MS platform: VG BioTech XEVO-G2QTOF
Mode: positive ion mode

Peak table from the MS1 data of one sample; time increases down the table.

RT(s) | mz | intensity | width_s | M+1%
281 | 463.138 | 7.9e2 | 3 | -
281 | 1286.327 | 5.2e2 | 2 | -
281 | 662.260 | 1.0e3 | 3 | -
281 | 707.301 | 9.0e2 | 0 | -
281 | 626.152 | 6.3e2 | 3 | -
282 | 1285.316 | 9.1e2 | 2 | -
282 | 662.238 | 9.1e2 | 2 | 68
282 | 163.038 | 5.9e2 | 2 | -
282 | 675.244 | 5.1e2 | 2 | -
282 | 646.267 | 1.1e3 | 3 | -
282 | 546.214 | 7.7e2 | 3 | -
282 | 646.184 | 7.5e2 | 2 | -
282 | 547.215 | 6.8e2 | 3 | -
282 | 674.215 | 6.5e2 | 2 | -
283 | 539.345 | 7.4e2 | 2 | -
283 | 664.288 | 6.2e2 | 2 | 48
283 | 638.249 | 1.0e3 | 1 | -
283 | 648.284 | 8.1e2 | 2 | -
283 | 529.198 | 7.6e2 | 2 | -
283 | 1285.350 | 7.4e2 | 2 | -
283 | 511.194 | 9.8e2 | 2 | -
283 | 630.270 | 6.5e2 | 2 | -
283 | 606.271 | 6.2e2 | 2 | -
283 | 628.259 | 6.0e2 | 1 | 30
283 | 674.231 | 1.1e3 | 3 | -
283 | 662.246 | 1.0e3 | 1 | -
283 | 609.165 | 1.7e3 | 3 | 43
283 | 617.164 | 6.5e2 | 1 | -
283 | 627.174 | 1.4e3 | 3 | -
283 | 1205.389 | 8.0e2 | 1 | -
283 | 646.194 | 6.4e2 | 1 | -
283 | 1285.327 | 5.7e2 | 1 | -
283 | 207.066 | 5.1e2 | 3 | -
283 | 650.207 | 9.9e2 | 0 | -
283 | 634.222 | 7.6e2 | 1 | -
283 | 546.198 | 6.0e2 | 1 | -
284 | 547.204 | 5.3e2 | 1 | -
284 | 417.155 | 1.2e3 | 5 | -
284 | 646.274 | 6.6e2 | 1 | -
284 | 834.276 | 6.3e2 | 3 | 56
284 | 458.210 | 1.7e3 | 3 | -
284 | 903.288 | 1.3e3 | 2 | -
284 | 646.172 | 6.9e2 | 2 | -
284 | 439.201 | 1.5e3 | 3 | -
284 | 638.252 | 1.5e3 | 1 | -
284 | 602.249 | 1.3e3 | 1 | -
284 | 648.270 | 6.8e2 | 1 | -
284 | 612.183 | 6.1e2 | 1 | -
284 | 621.252 | 1.6e3 | 2 | 38
284 | 163.040 | 6.2e2 | 2 | -
284 | 692.237 | 1.2e3 | 5 | 40
284 | 421.185 | 8.5e2 | 2 | -
284 | 593.171 | 1.2e3 | 3 | -
284 | 634.235 | 6.2e2 | 1 | -
284 | 903.302 | 1.3e3 | 2 | -
284 | 527.180 | 9.2e2 | 1 | -
284 | 650.237 | 8.4e2 | 1 | -
284 | 627.164 | 6.0e2 | 1 | -
284 | 612.174 | 7.2e2 | 2 | -
284 | 151.113 | 7.1e2 | 2 | -
284 | 665.210 | 5.3e2 | 1 | -
285 | 439.194 | 1.5e3 | 1 | 25
285 | 133.102 | 8.0e2 | 2 | -
285 | 904.281 | 6.6e2 | 1 | 46
285 | 646.186 | 5.1e2 | 1 | -
285 | 527.191 | 1.6e3 | 1 | -
285 | 627.172 | 9.2e2 | 1 | -
285 | 527.201 | 1.1e3 | 1 | -
285 | 692.219 | 6.5e2 | 1 | -
285 | 509.181 | 1.6e3 | 8 | -
285 | 111.021 | 5.8e2 | 2 | -
285 | 707.296 | 8.8e2 | 1 | -
285 | 690.209 | 8.3e2 | 1 | -
285 | 417.149 | 6.0e2 | 1 | -
285 | 163.036 | 5.2e2 | 1 | -
285 | 531.226 | 5.1e2 | 2 | 40
286 | 690.229 | 1.6e3 | 2 | -
286 | 706.241 | 1.2e3 | 1 | -
286 | 495.201 | 6.6e2 | 1 | 39
286 | 545.194 | 5.2e2 | 0 | -
286 | 614.153 | 1.3e3 | 1 | -
286 | 644.188 | 6.0e2 | 1 | -
286 | 502.268 | 6.0e2 | 1 | -
286 | 621.246 | 5.8e2 | 1 | -
286 | 648.292 | 5.2e2 | 1 | -
286 | 692.253 | 5.9e2 | 1 | -
286 | 631.197 | 1.6e3 | 1 | -
286 | 819.291 | 1.0e3 | 1 | -
286 | 707.292 | 5.2e2 | 1 | -
286 | 633.223 | 1.0e3 | 1 | -
286 | 1276.385 | 9.9e2 | 1 | 50
286 | 822.321 | 5.6e2 | 1 | -
286 | 241.203 | 5.5e2 | 1 | -
286 | 560.398 | 6.2e2 | 1 | -
286 | 527.194 | 1.6e3 | 3 | -
286 | 664.218 | 9.2e2 | 1 | -
286 | 1276.421 | 6.6e2 | 2 | -
287 | 625.163 | 7.7e2 | 2 | -
287 | 1078.388 | 5.3e2 | 1 | -
287 | 1104.394 | 1.3e3 | 2 | 95
